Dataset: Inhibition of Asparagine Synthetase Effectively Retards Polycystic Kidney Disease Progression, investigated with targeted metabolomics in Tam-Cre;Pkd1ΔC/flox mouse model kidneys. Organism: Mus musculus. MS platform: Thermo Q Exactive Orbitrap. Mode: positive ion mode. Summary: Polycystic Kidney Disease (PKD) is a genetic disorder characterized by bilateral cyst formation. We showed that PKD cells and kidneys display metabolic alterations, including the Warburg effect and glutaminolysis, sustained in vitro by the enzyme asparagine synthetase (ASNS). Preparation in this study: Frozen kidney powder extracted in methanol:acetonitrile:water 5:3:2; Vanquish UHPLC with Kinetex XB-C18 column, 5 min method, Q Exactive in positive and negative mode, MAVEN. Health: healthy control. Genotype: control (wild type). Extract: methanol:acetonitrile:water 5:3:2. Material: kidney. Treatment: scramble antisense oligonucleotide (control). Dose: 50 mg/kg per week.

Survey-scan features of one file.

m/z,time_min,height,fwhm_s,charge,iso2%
359.104,1.72,5.6e5,2,1,-
371.541,1.72,4.1e5,2,1,-
688.156,1.72,2.5e5,2,1,-
207.015,1.72,1.8e5,2,-,-
178.123,1.72,1.7e5,2,-,-
173.078,1.72,1.3e5,1,-,-
398.501,1.72,8.1e4,1,-,-
96.961,1.72,6.8e4,15,-,-
394.164,1.73,1.3e6,1,1,-
371.037,1.73,2.1e5,1,1,-
243.183,1.73,1.7e5,2,-,-
115.039,1.73,9.5e4,66,-,-
664.786,1.73,1.9e5,1,2,-
184.058,1.73,9.0e4,4,-,-
393.169,1.73,8.9e4,1,-,-
423.197,1.74,2.6e5,1,-,-
256.850,1.74,1.7e5,1,-,-
203.139,1.74,1.1e5,1,-,-
710.078,1.75,9.1e5,1,-,-
828.090,1.75,8.0e5,1,-,-
709.935,1.75,7.8e5,1,-,-
709.792,1.75,7.7e5,1,-,-
710.221,1.75,7.1e5,1,-,-
318.166,1.75,5.3e5,1,-,-
827.922,1.75,5.1e5,1,3,-
828.423,1.75,4.1e5,1,-,-
621.319,1.75,3.8e5,1,-,-
621.444,1.75,3.5e5,1,-,-
195.123,1.75,3.4e5,1,-,-
710.365,1.75,3.3e5,1,-,-
217.105,1.75,3.3e5,1,-,-
382.077,1.75,2.2e5,2,-,-
681.069,1.75,2.1e5,1,-,-
709.648,1.75,2.0e5,1,-,-
621.193,1.75,1.9e5,1,2,-
166.086,1.75,1.4e5,2,-,-
112.520,1.75,9.4e4,1,-,-
304.175,1.75,4.9e5,1,-,-
460.727,1.75,4.4e5,1,3,-
229.155,1.75,4.2e5,1,-,-
307.158,1.75,3.7e5,1,-,-
681.212,1.75,3.1e5,1,-,-
794.413,1.75,2.4e5,1,-,-
794.246,1.75,1.8e5,1,3,-
275.889,1.75,1.7e5,35,-,-
621.068,1.75,1.4e5,1,-,-
681.356,1.75,1.2e5,1,-,-
663.627,1.75,1.8e6,1,2,-
292.153,1.75,3.7e5,1,-,-
442.082,1.75,2.3e5,2,3,-
690.586,1.75,2.0e5,1,2,-
662.619,1.75,1.7e5,2,2,-
678.291,1.75,1.6e5,1,-,-
314.092,1.75,1.4e5,2,-,-
154.990,1.76,2.1e6,10,-,-
261.131,1.76,1.8e6,1,1,-
299.161,1.76,1.4e6,1,-,-
284.155,1.76,9.0e5,1,2,-
256.175,1.76,8.9e5,1,-,-
304.150,1.76,5.6e5,1,-,-
284.207,1.76,4.0e5,1,-,-
159.047,1.76,3.7e5,2,-,-
259.202,1.76,1.2e5,1,-,-
275.110,1.76,4.5e5,1,-,-
303.884,1.76,3.7e5,26,-,-
294.861,1.76,2.2e5,1,-,-
253.128,1.76,2.0e5,1,-,-
813.770,1.76,1.9e5,1,-,-
255.090,1.76,1.5e5,1,-,-
270.155,1.76,1.1e5,1,-,-
248.095,1.76,8.3e4,1,-,-
99.513,1.77,2.0e6,2,-,-
231.170,1.77,6.7e5,1,-,-
178.134,1.77,4.9e5,1,-,-
237.123,1.77,1.4e5,1,-,-
217.155,1.77,1.1e5,1,-,-
234.079,1.77,7.5e4,2,-,-
183.101,1.77,7.4e4,5,-,-
181.072,1.77,7.1e4,1,-,-
283.175,1.77,1.9e6,1,1,-
305.157,1.77,1.2e6,1,-,-
206.048,1.77,3.3e5,1,-,-
328.233,1.77,1.9e5,1,-,-
279.047,1.77,1.9e5,1,-,-
390.187,1.77,1.7e5,2,-,-
242.011,1.77,1.6e5,2,-,-
274.111,1.77,1.4e5,1,-,-
112.520,1.77,1.2e5,1,-,-
295.129,1.78,2.2e6,1,1,-
269.175,1.78,5.4e5,1,-,-
439.101,1.78,4.8e5,2,1,-
314.181,1.78,4.5e5,1,-,-
206.045,1.78,3.8e5,1,-,-
358.197,1.78,3.7e5,1,-,-
319.137,1.78,3.6e5,1,-,-
175.126,1.78,2.6e5,1,-,-
457.112,1.78,1.7e5,1,-,-
297.154,1.78,1.7e5,1,-,-
466.265,1.78,1.7e5,1,-,-
218.085,1.78,1.6e5,1,-,-
